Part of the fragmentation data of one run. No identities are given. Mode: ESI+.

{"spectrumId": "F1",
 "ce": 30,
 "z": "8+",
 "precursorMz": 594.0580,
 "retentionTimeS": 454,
 "peak_mz": [585.2501,442.2278,656.3643,716.2863,714.3628,722.8769,403.2292,785.4099,723.3749,386.2017],
 "RelativeIntensity": [999,508,435,424,410,406,382,362,341,325]}

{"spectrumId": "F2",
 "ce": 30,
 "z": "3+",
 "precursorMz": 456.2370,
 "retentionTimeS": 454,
 "peak_mz": [120.0811,129.1024,191.1183,227.1019,219.1133,121.0846,642.3198,166.0871,226.1184,103.0550],
 "RelativeIntensity": [999,111,94,70,61,55,51,50,40,34]}

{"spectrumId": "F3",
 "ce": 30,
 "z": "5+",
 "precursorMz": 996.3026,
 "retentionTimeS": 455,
 "peak_mz": [1660.8326,1005.4455,830.9067,1106.9028,1152.5946,1661.7858,1107.2522,1106.5886,831.4067,1153.0771],
 "RelativeIntensity": [999,758,692,668,643,542,538,512,510,501]}

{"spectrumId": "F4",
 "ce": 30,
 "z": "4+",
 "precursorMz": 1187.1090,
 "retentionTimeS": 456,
 "peak_mz": [1444.7262,1445.7163,1459.1005,1459.4177,1458.7833,1465.7880,1459.7880,1466.2667,1446.7625,403.2278],
 "RelativeIntensity": [999,640,572,384,383,370,358,338,300,292]}

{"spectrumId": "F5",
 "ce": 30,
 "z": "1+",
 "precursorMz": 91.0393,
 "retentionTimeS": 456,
 "peak_mz": [72.0818,59.0310,73.0467,70.0656,77.0409],
 "RelativeIntensity": [999,248,113,95,90]}

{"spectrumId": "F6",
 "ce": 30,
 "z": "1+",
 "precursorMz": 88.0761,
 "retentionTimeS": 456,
 "peak_mz": [88.0762,70.0662,72.9988,69.0707,56.0502],
 "RelativeIntensity": [999,251,24,22,12]}

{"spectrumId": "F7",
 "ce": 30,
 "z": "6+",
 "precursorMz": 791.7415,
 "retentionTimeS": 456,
 "peak_mz": [722.8735,723.3727,916.3670,789.3688,769.4052,1444.7262,907.4711,774.1479,773.8999,907.8066],
 "RelativeIntensity": [999,896,526,456,428,417,413,403,397,394]}

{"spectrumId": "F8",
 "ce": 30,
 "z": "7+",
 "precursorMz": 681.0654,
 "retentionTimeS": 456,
 "peak_mz": [723.3691,722.8750,585.2549,803.3306,656.3643,442.2350,874.4594,723.8734,913.4626,749.4113],
 "RelativeIntensity": [999,806,407,379,350,317,316,296,287,272]}

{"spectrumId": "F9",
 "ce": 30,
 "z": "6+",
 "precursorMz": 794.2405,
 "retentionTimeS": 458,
 "peak_mz": [722.8766,729.8728,723.3707,774.1546,730.3820,685.3610,950.4762,685.8548,785.4099,773.3993],
 "RelativeIntensity": [999,931,804,629,580,530,527,523,492,476]}

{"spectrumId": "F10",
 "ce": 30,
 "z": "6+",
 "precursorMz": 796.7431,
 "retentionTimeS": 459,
 "peak_mz": [729.8718,730.3766,834.9421,932.3684,803.3954,777.9068,956.4799,773.6442,1042.5137,785.4099],
 "RelativeIntensity": [999,909,417,408,400,390,366,350,349,328]}

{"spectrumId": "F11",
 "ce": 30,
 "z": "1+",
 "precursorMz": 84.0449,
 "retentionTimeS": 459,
 "peak_mz": [84.0454,56.0503,55.0553,71.9524],
 "RelativeIntensity": [999,193,25,9]}

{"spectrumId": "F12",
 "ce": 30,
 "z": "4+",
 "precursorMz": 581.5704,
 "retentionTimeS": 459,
 "peak_mz": [731.4098,759.4117,609.8250,366.2073,610.3251,470.2524,1006.5957,574.3187,479.2585,199.1088],
 "RelativeIntensity": [999,802,609,580,389,376,376,370,352,343]}

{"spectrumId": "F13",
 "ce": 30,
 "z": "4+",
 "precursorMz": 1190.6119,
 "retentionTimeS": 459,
 "peak_mz": [1458.7312,1459.7390,1463.7638,1465.7830,1464.0825,1101.5786,1466.2643,1170.6155,1463.3921,1360.7240],
 "RelativeIntensity": [999,714,604,506,430,414,412,405,402,394]}

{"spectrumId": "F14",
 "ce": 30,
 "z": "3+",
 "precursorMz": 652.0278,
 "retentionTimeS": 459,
 "peak_mz": [684.8997,685.4089,685.9036,570.8437,797.4658,628.3623,797.9592,571.8336,911.9982,572.3267],
 "RelativeIntensity": [999,489,167,151,138,121,93,75,65,64]}

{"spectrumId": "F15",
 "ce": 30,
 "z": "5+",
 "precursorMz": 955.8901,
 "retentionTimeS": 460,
 "peak_mz": [1458.7322,1459.7322,1106.8973,729.8754,1369.7305,1170.6067,1042.5033,355.1595,1298.6504,830.4282],
 "RelativeIntensity": [999,694,540,494,462,422,416,404,404,398]}

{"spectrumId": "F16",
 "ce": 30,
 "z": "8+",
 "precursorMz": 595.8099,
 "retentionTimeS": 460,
 "peak_mz": [585.2508,543.2758,785.4099,721.3677,656.3483,716.2863,442.2262,417.2465,907.8068,649.8423],
 "RelativeIntensity": [999,459,455,450,416,403,394,379,352,339]}

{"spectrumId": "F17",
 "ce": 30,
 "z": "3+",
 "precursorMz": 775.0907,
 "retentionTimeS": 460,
 "peak_mz": [759.4091,731.4111,1006.5699,230.1514,609.8240,760.4075,806.4659,957.5150,1007.6065,610.3251],
 "RelativeIntensity": [999,647,402,382,373,316,295,264,253,233]}

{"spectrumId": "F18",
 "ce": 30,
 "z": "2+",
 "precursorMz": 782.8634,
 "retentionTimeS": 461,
 "peak_mz": [985.4612,813.4205,585.3055,1170.5453,1241.6208,279.0957,136.0759,1142.5662,262.0725,586.3040],
 "RelativeIntensity": [999,930,840,724,556,514,442,399,396,396]}

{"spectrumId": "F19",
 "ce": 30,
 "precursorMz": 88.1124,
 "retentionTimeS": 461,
 "peak_mz": [70.0662,72.9988,69.0706,56.0502,72.0451,68.0504],
 "RelativeIntensity": [999,98,57,40,30,20]}

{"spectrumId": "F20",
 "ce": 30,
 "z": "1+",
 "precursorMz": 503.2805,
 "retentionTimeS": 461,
 "peak_mz": [160.0601,89.0604,161.0637,114.0553,133.0865,142.0500,204.0875],
 "RelativeIntensity": [999,63,46,35,32,26,23]}

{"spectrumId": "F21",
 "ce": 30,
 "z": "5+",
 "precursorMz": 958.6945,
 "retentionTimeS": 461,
 "peak_mz": [1458.7301,585.2460,1459.7301,357.1746,1042.5137,1281.6871,952.5084,1170.6176,1101.2314,1097.5667],
 "RelativeIntensity": [999,779,701,548,438,428,388,370,361,349]}

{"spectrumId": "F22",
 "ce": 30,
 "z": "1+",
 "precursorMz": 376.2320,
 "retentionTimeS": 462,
 "peak_mz": [169.0870,88.0770,104.0534,176.9903,246.0985,244.7601,354.3111,186.0059,109.0646,70.9778],
 "RelativeIntensity": [999,661,565,534,503,495,489,467,440,432]}

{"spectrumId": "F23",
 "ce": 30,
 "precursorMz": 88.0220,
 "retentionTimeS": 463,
 "peak_mz": [70.0662,72.9987,69.0707,56.0502,68.0504],
 "RelativeIntensity": [999,133,106,42,21]}

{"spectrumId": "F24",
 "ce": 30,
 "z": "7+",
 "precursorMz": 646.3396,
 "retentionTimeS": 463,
 "peak_mz": [679.8627,569.2599,903.4901,689.3578,680.3688,1032.5297,886.3425,802.4459,560.3124,1033.5383],
 "RelativeIntensity": [999,760,735,715,714,694,645,441,439,389]}

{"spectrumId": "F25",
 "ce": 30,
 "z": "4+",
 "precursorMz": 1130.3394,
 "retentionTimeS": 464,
 "peak_mz": [1358.7151,1388.7500,1388.4065,1389.0938,1359.7120,1389.3883,1388.0631,1360.7616,1382.7322,1389.7323],
 "RelativeIntensity": [999,943,772,728,597,469,274,245,228,213]}

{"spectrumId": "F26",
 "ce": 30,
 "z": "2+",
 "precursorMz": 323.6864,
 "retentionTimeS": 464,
 "peak_mz": [86.0971,254.1257,132.1016,70.0655,487.2827,120.0812,271.1506,515.2734,97.7355,488.2802],
 "RelativeIntensity": [999,366,357,355,295,276,265,208,132,128]}

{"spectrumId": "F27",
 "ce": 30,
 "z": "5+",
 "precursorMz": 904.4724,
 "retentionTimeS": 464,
 "peak_mz": [1358.7153,1041.8105,1042.0657,1041.5554,1359.7129,1032.5266,679.8599,1174.6532,689.3556,886.3665],
 "RelativeIntensity": [999,850,739,716,689,663,598,402,394,386]}

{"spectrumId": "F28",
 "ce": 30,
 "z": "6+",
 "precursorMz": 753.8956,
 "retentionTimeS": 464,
 "peak_mz": [886.3690,679.8600,903.4860,1358.7152,680.3660,1032.5265,689.3577,1359.7098,880.9918,773.3131],
 "RelativeIntensity": [999,954,699,674,649,646,596,468,432,411]}

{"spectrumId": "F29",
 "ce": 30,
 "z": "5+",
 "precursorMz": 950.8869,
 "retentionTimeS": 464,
 "peak_mz": [1099.8110,787.8978,1099.5688,1100.0878,905.4501,938.5003,1574.8267,788.4006,950.8926,1100.3301],
 "RelativeIntensity": [999,882,854,821,782,764,677,675,579,539]}

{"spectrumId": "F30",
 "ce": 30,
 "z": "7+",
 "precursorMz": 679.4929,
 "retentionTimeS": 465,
 "peak_mz": [787.8986,788.4016,905.4243,902.3532,788.9047,776.3890,1119.5460,519.2879,773.3172,689.3561],
 "RelativeIntensity": [999,918,443,361,360,341,318,300,266,260]}

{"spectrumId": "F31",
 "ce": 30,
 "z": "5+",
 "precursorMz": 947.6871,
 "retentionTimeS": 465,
 "peak_mz": [1095.8053,1096.0806,1095.5646,1096.3215,1574.8193,905.4412,787.9142,1095.3239,1575.8251,788.3973],
 "RelativeIntensity": [999,872,809,674,471,444,435,382,360,355]}

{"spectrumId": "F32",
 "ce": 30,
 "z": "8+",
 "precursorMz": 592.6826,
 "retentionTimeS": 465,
 "peak_mz": [787.8963,569.2582,788.3993,905.4452,788.9020,1119.5796,776.3826,519.2864,1248.6104,773.3103],
 "RelativeIntensity": [999,922,702,541,389,385,342,331,305,287]}

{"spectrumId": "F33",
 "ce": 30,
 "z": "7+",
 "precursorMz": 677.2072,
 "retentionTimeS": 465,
 "peak_mz": [787.8961,788.3995,886.3677,905.4449,569.2578,788.9019,1119.5806,1248.6082,776.3844,773.3129],
 "RelativeIntensity": [999,830,571,527,512,384,333,310,305,300]}

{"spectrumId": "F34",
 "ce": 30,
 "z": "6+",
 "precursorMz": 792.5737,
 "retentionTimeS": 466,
 "peak_mz": [787.8985,788.4020,902.3549,788.9053,905.4243,1119.5801,917.5117,1248.6202,519.2862,1574.8335],
 "RelativeIntensity": [999,805,500,438,406,349,313,259,258,253]}

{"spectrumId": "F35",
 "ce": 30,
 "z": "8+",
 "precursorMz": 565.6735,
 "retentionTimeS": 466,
 "peak_mz": [569.2584,679.8618,689.3562,680.3674,903.4875,1032.5286,560.3136,1033.5385,802.4423,1358.7224],
 "RelativeIntensity": [999,879,792,728,684,563,385,365,364,335]}

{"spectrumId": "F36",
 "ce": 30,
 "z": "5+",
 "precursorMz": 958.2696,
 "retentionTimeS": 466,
 "peak_mz": [776.3863,905.4507,938.2828,1574.7664,1119.5851,925.6544,907.4438,946.4592,519.2879,787.9001],
 "RelativeIntensity": [999,946,823,775,691,671,649,644,626,607]}

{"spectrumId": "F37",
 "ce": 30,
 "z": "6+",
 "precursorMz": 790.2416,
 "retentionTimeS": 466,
 "peak_mz": [787.8968,788.4008,886.3693,905.4460,887.3662,1248.6101,776.3841,917.5072,1119.5795,934.9919],
 "RelativeIntensity": [999,797,678,485,330,298,294,289,281,276]}

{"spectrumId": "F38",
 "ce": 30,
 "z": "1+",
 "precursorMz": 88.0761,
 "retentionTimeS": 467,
 "peak_mz": [88.0762,70.0662,69.0707,72.9988,56.0503],
 "RelativeIntensity": [999,255,23,21,12]}

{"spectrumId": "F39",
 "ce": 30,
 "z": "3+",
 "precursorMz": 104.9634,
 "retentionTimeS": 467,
 "peak_mz": [60.0817,72.9379,58.0659,90.9481,86.0606,285.3046,73.0467,91.0568,55.9354],
 "RelativeIntensity": [999,586,470,346,266,241,237,223,211]}

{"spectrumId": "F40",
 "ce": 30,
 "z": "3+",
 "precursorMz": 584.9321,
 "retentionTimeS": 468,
 "peak_mz": [233.0961,166.0857,188.0730,263.1035,376.1161,261.0896,246.0767,200.0716,280.1290,121.0833],
 "RelativeIntensity": [999,882,645,605,604,584,544,407,370,356]}

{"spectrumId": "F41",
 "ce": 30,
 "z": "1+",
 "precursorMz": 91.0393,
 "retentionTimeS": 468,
 "peak_mz": [72.0817,59.0308,73.0467,77.0409,70.0662,58.0345,79.0270],
 "RelativeIntensity": [999,309,169,142,57,45,35]}

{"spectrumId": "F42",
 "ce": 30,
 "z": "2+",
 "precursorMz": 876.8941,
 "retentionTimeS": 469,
 "peak_mz": [233.0970,1117.4871,376.1151,261.0894,263.1016,280.1290,1374.6259,985.4885,623.2841,723.3383],
 "RelativeIntensity": [999,759,742,578,436,432,416,400,396,388]}

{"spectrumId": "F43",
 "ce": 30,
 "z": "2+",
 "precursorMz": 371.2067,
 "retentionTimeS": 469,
 "peak_mz": [116.0709,70.0662,127.0865,587.3295,155.0823,71.0863,117.0737,598.3542,129.0548,410.2552],
 "RelativeIntensity": [999,661,364,275,188,167,162,155,152,145]}

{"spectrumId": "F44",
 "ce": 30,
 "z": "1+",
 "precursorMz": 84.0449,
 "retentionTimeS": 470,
 "peak_mz": [84.0454,56.0503,55.0552,56.9655,71.9530],
 "RelativeIntensity": [999,180,27,7,6]}

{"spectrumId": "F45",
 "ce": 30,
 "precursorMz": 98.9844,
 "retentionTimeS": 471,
 "peak_mz": [98.9845,55.0551,71.0499,83.0862,80.9745],
 "RelativeIntensity": [999,17,11,11,8]}

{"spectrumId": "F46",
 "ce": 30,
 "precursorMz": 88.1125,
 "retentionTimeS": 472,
 "peak_mz": [70.0662,72.9988,69.0707,72.0451,56.0506,68.0504],
 "RelativeIntensity": [999,85,39,28,28,25]}

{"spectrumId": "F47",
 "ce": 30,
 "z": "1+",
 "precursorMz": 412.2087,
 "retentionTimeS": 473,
 "peak_mz": [184.0723,86.0971,185.0759],
 "RelativeIntensity": [999,33,30]}

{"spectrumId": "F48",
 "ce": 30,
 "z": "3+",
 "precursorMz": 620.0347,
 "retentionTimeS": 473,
 "peak_mz": [750.9481,751.4546,755.9496,742.9514,756.4441,330.1994,743.4504,764.9597,656.9210,199.1091],
 "RelativeIntensity": [999,807,650,608,483,430,429,412,392,349]}

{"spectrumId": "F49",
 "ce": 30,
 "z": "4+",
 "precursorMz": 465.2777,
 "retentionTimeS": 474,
 "peak_mz": [132.1022,621.3823,750.9507,621.8792,755.9533,751.4543,706.4253,743.4417,756.4446,656.9191],
 "RelativeIntensity": [999,787,753,573,536,496,465,424,422,400]}

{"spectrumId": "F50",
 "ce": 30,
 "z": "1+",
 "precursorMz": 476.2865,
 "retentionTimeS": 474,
 "peak_mz": [115.0563,159.0829,203.1087,114.0599,89.0604,158.0867,133.0659,103.0570,73.0656,117.0917],
 "RelativeIntensity": [999,544,209,149,91,88,73,37,30,28]}

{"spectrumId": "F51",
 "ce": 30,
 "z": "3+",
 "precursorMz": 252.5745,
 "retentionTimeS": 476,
 "peak_mz": [58.0660,140.1440,98.9844,308.7917,477.4329,365.3142,197.1174,57.0709,309.2878,123.0803],
 "RelativeIntensity": [999,587,318,203,172,150,118,87,72,60]}

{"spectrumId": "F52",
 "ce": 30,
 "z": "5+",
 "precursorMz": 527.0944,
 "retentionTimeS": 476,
 "peak_mz": [657.3209,621.3505,795.4636,658.3276,629.3293,695.8894,621.6906,597.5859,795.9532,622.3405],
 "RelativeIntensity": [999,603,369,366,359,351,326,316,287,266]}

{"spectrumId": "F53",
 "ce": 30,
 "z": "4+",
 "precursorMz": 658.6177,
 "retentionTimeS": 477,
 "peak_mz": [795.4610,658.6179,795.9517,931.5343,695.8882,796.4594,932.0385,696.3982,528.2784,914.4515],
 "RelativeIntensity": [999,958,612,438,429,374,360,342,307,300]}

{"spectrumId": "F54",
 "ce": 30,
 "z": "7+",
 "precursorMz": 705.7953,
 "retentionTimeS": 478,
 "peak_mz": [887.9762,888.4656,569.2561,886.3672,888.9570,773.3177,887.3787,1105.5420,788.9290,976.5126],
 "RelativeIntensity": [999,826,755,744,417,349,349,345,276,241]}

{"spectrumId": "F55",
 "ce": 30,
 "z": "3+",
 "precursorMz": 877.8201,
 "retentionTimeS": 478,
 "peak_mz": [877.8281,872.4771,835.4441,835.1240,872.8159,872.1583,835.7885,836.1271,873.1565,829.4519],
 "RelativeIntensity": [999,424,363,324,275,261,233,143,140,137]}

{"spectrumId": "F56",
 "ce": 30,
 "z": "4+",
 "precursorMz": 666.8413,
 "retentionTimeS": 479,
 "peak_mz": [227.0666,316.1155,387.1525,1090.5648,288.1173,982.5318,1090.0845,187.0717,245.0770,217.0821],
 "RelativeIntensity": [999,969,360,342,337,316,272,260,257,243]}

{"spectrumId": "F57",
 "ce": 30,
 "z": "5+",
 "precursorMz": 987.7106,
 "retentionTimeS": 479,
 "peak_mz": [1145.8693,1146.0901,1145.6118,1146.3477,984.5204,887.9525,1146.6055,1145.3544,888.4586,1141.5770],
 "RelativeIntensity": [999,958,875,784,557,478,403,374,354,335]}

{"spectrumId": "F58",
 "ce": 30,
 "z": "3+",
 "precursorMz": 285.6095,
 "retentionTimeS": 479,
 "peak_mz": [140.1438,464.4183,165.0907,603.5636,251.1279,269.1367,302.2780,576.5445,141.1470,465.4156],
 "RelativeIntensity": [999,272,200,159,130,128,90,71,63,61]}

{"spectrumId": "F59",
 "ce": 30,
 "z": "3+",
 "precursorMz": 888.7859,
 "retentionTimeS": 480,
 "peak_mz": [316.1150,387.1524,227.0661,288.1172,1016.5430,245.0761,1090.5577,1017.0600,317.1202,1090.0790],
 "RelativeIntensity": [999,455,343,186,133,109,109,102,98,82]}

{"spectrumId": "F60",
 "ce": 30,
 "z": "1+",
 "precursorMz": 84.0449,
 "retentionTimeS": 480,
 "peak_mz": [84.0454,56.0503,55.0552],
 "RelativeIntensity": [999,207,34]}

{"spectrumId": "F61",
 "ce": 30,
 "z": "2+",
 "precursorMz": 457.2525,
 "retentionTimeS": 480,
 "peak_mz": [86.0969,70.0662,185.1640,213.1588,148.0596,171.1133,242.1510,356.1923,346.1618,72.0817],
 "RelativeIntensity": [999,749,606,417,350,225,213,190,183,180]}

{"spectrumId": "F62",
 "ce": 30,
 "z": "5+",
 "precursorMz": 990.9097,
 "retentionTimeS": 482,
 "peak_mz": [978.5127,887.9681,987.7220,987.5159,1150.1121,1149.3356,1149.8531,978.9193,888.4577,990.9094],
 "RelativeIntensity": [999,838,691,652,622,622,615,608,597,596]}

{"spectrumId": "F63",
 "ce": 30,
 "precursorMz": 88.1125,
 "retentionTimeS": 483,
 "peak_mz": [70.0661,72.9988,69.0707,56.0502,72.0451,68.0504],
 "RelativeIntensity": [999,87,50,38,24,23]}

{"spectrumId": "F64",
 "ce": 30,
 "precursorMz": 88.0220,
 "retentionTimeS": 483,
 "peak_mz": [70.0662,72.9988,69.0707,56.0503,68.0504],
 "RelativeIntensity": [999,102,101,42,25]}

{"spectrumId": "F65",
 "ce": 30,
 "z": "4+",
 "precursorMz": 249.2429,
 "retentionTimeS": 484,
 "peak_mz": [140.1440,464.4193,576.5445,358.3428,213.1116,161.0966,302.2796,71.7025,204.1400,577.5437],
 "RelativeIntensity": [999,211,174,160,134,124,121,92,74,65]}

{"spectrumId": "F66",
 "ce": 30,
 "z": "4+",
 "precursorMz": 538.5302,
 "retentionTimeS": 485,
 "peak_mz": [585.2551,865.5276,586.2501,682.8834,201.0846,716.3046,1421.3160,213.0850,469.2289,913.4890],
 "RelativeIntensity": [999,593,474,352,352,340,313,308,295,276]}

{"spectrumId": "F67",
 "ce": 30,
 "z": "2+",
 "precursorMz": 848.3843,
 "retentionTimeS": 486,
 "peak_mz": [716.3396,944.4439,1301.5814,1116.5040,1372.6464,829.4287,136.0762,262.0720,279.0954,1273.5817],
 "RelativeIntensity": [999,705,519,483,360,350,344,338,328,320]}

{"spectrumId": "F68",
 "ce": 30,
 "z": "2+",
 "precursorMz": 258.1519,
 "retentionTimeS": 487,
 "peak_mz": [120.0811,237.1346,269.1619,110.0719,166.0602,86.0972,121.0846,113.0602,220.1072,225.1252],
 "RelativeIntensity": [999,269,190,131,130,109,85,78,70,67]}

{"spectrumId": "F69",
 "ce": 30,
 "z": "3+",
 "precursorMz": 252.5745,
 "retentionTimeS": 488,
 "peak_mz": [58.0660,140.1439,98.9845,365.3142,477.4329,308.7932,197.1174,57.0709,97.7272,309.2878],
 "RelativeIntensity": [999,662,433,213,201,196,155,149,137,94]}

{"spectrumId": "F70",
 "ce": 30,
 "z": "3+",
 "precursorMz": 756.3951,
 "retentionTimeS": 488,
 "peak_mz": [185.1287,216.1355,157.1337,276.1345,239.1491,284.1971,198.1239,248.1618,804.4117,240.1343],
 "RelativeIntensity": [999,524,446,340,268,255,208,171,164,154]}

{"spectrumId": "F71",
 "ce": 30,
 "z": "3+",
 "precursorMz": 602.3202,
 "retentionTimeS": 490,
 "peak_mz": [129.1030,315.1683,226.1536,520.2388,240.1343,521.2465,443.2601,298.1405,685.3783,277.1163],
 "RelativeIntensity": [999,454,263,228,215,149,142,130,121,116]}

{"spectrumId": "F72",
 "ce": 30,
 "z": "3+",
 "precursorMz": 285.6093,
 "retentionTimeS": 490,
 "peak_mz": [140.1438,464.4181,603.5582,576.5471,465.4284,251.1284,141.1470,165.0907,269.1373,604.5604],
 "RelativeIntensity": [999,273,128,96,86,83,78,71,64,58]}

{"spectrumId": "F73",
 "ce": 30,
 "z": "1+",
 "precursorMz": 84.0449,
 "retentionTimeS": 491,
 "peak_mz": [84.0454,56.0503,55.0552,56.9655],
 "RelativeIntensity": [999,197,71,6]}

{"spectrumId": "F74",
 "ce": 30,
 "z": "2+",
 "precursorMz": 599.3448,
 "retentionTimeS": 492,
 "peak_mz": [129.1023,84.0812,209.0913,240.1342,260.1954,339.2011,226.1176,86.0969,239.1489,243.1447],
 "RelativeIntensity": [999,394,310,259,248,237,222,215,210,168]}

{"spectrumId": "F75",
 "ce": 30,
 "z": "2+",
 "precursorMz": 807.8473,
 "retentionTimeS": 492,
 "peak_mz": [136.0765,510.2126,129.1027,311.1230,589.2639,159.0909,589.7662,460.6808,215.1024,510.7199],
 "RelativeIntensity": [999,643,388,385,321,258,207,206,204,185]}

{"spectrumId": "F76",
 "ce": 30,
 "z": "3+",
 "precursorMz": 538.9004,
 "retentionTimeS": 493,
 "peak_mz": [136.0764,148.0608,510.2167,129.1024,159.0909,130.0495,938.5286,1538.1375,860.1671,368.9906],
 "RelativeIntensity": [999,454,320,275,233,191,112,110,104,96]}

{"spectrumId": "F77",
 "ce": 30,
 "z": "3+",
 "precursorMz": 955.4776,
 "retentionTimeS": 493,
 "peak_mz": [316.1156,387.1515,227.0661,288.1178,1016.5432,245.0763,1190.1174,1190.6238,1239.6650,317.1149],
 "RelativeIntensity": [999,516,270,172,137,132,128,124,112,105]}

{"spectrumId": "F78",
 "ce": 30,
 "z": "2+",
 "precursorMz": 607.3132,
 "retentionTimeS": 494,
 "peak_mz": [136.0758,120.0812,84.0812,166.0871,464.8922,315.1690,87.0558,560.9167,542.3285,885.4767],
 "RelativeIntensity": [999,325,277,191,141,126,122,104,99,91]}

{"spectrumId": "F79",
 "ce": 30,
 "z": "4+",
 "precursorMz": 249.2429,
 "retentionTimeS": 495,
 "peak_mz": [140.1441,464.4196,358.3431,576.5497,302.2795,70.4459,141.1468,358.8452,603.5606,161.0966],
 "RelativeIntensity": [999,276,229,156,132,105,99,89,79,71]}

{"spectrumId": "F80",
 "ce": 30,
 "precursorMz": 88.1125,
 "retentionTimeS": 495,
 "peak_mz": [70.0662,72.9988,69.0708,56.0502,72.0451,71.0692],
 "RelativeIntensity": [999,102,46,44,31,20]}

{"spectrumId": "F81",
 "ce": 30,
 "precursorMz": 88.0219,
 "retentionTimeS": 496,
 "peak_mz": [70.0662,69.0706,72.9988,56.0506,60.0818],
 "RelativeIntensity": [999,97,81,40,22]}

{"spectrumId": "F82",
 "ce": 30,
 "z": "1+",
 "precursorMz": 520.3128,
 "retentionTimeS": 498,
 "peak_mz": [115.0565,159.0833,114.0599,203.1091,133.0671,158.0870,89.0604,202.1136,73.0656,103.0570],
 "RelativeIntensity": [999,488,194,169,79,75,74,32,30,27]}

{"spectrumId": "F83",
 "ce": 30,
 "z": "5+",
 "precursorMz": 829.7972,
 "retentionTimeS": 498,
 "peak_mz": [316.1151,387.1530,288.1181,486.2194,317.1149,388.1526,1115.2275,1171.5677,1147.8956,1058.5309],
 "RelativeIntensity": [999,677,223,120,113,105,99,91,90,89]}

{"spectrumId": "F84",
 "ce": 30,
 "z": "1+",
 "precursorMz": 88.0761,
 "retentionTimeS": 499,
 "peak_mz": [88.0762,70.0662,72.9988,69.0707,56.0502],
 "RelativeIntensity": [999,279,25,24,11]}

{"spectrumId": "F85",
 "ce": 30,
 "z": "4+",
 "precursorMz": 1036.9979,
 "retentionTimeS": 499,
 "peak_mz": [316.1149,387.1523,288.1171,388.1523,317.1150,486.2161,657.3063,640.2709,1176.9106,1552.7728],
 "RelativeIntensity": [999,681,168,137,123,93,78,66,62,61]}

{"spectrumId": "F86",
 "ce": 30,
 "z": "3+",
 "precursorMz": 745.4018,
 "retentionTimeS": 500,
 "peak_mz": [200.1043,201.0878,778.3787,211.1457,852.9861,183.1496,794.4433,597.8216,218.1138,865.4068],
 "RelativeIntensity": [999,822,787,492,491,429,409,392,385,379]}

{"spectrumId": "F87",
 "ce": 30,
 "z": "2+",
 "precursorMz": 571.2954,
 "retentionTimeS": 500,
 "peak_mz": [201.1248,229.1177,628.3497,743.3615,442.2805,913.4679,300.1573,842.4305,744.3780,143.1190],
 "RelativeIntensity": [999,823,543,419,383,314,304,242,198,181]}

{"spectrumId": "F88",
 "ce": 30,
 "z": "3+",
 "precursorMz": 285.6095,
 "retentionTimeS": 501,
 "peak_mz": [140.1438,464.4174,69.6713,576.5463,603.5580,302.2796,465.4251,604.5604,141.1470,251.1285],
 "RelativeIntensity": [999,234,228,126,125,105,84,75,72,56]}

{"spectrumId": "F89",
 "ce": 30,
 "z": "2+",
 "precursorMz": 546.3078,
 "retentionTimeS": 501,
 "peak_mz": [86.0969,157.1335,185.1282,129.1022,315.1314,204.1341,794.4081,136.0757,478.1958,244.0935],
 "RelativeIntensity": [999,563,340,247,195,127,124,118,116,100]}

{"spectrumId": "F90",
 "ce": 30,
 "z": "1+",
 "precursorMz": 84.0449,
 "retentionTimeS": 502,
 "peak_mz": [84.0454,56.0503,55.0552,53.0032,71.9524],
 "RelativeIntensity": [999,211,42,6,6]}

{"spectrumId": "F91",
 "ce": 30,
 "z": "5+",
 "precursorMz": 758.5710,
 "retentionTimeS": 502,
 "peak_mz": [316.1154,387.1517,288.1179,301.1510,317.1187,1058.2043,1058.5309,1002.1576,1035.1779,1035.5254],
 "RelativeIntensity": [999,456,220,171,140,136,135,125,123,115]}

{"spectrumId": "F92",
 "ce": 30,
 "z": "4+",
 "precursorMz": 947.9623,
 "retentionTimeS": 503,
 "peak_mz": [316.1153,387.1525,288.1177,1272.5483,1014.4561,301.1515,1371.6289,317.1147,943.4228,1273.5354],
 "RelativeIntensity": [999,526,200,152,133,125,123,115,112,106]}

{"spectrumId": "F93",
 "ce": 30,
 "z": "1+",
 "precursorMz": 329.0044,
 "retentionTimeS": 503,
 "peak_mz": [98.9844,174.9922,89.0604,176.9903],
 "RelativeIntensity": [999,80,37,31]}

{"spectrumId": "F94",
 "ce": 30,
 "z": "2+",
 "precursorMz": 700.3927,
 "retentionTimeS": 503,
 "peak_mz": [191.1033,794.4647,143.1190,695.4086,230.1147,101.0718,594.3984,171.1132,213.0880,893.5282],
 "RelativeIntensity": [999,927,797,744,688,576,553,546,431,423]}

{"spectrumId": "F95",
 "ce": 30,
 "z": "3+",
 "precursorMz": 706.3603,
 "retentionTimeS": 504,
 "peak_mz": [393.1751,221.1293,285.1346,349.1857,176.1070,230.1511,266.1637,605.3223,661.3528,504.2681],
 "RelativeIntensity": [999,180,162,141,129,111,90,74,72,62]}

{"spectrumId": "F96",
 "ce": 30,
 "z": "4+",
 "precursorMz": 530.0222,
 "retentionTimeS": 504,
 "peak_mz": [176.1070,221.1297,285.1355,913.9081,1329.2781,1664.2305,1749.4716,458.4848,266.1637,1722.5798],
 "RelativeIntensity": [999,615,466,280,275,270,269,267,265,264]}

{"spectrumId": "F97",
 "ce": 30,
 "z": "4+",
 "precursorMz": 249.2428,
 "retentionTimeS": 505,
 "peak_mz": [140.1440,464.4174,576.5448,358.3427,302.2792,141.1468,70.1843,465.4281,358.8466,157.0496],
 "RelativeIntensity": [999,232,156,150,118,97,91,82,81,75]}

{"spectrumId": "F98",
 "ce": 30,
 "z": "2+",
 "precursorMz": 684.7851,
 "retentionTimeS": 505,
 "peak_mz": [159.0927,230.0782,247.1043,133.0615,136.0758,244.1073,279.0985,130.0648,216.1143,213.0496],
 "RelativeIntensity": [999,753,748,684,654,639,474,363,299,283]}

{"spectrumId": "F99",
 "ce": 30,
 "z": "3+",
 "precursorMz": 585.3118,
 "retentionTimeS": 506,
 "peak_mz": [228.0985,177.0863,1179.6731,129.1024,576.3475,136.0609,171.0750,500.7851,242.1123,701.3777],
 "RelativeIntensity": [999,719,655,581,514,500,483,438,404,381]}

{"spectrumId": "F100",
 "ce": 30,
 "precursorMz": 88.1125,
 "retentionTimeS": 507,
 "peak_mz": [70.0662,72.9988,56.0503,69.0707,72.0452],
 "RelativeIntensity": [999,117,50,33,24]}

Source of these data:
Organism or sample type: Homo sapiens
Instrument: Agilent 6545 QTOF
Genotype: control (empty vector)
Extract: 80% methanol
Material: breast cancer cells
Strain: MDA-MB-231
Sample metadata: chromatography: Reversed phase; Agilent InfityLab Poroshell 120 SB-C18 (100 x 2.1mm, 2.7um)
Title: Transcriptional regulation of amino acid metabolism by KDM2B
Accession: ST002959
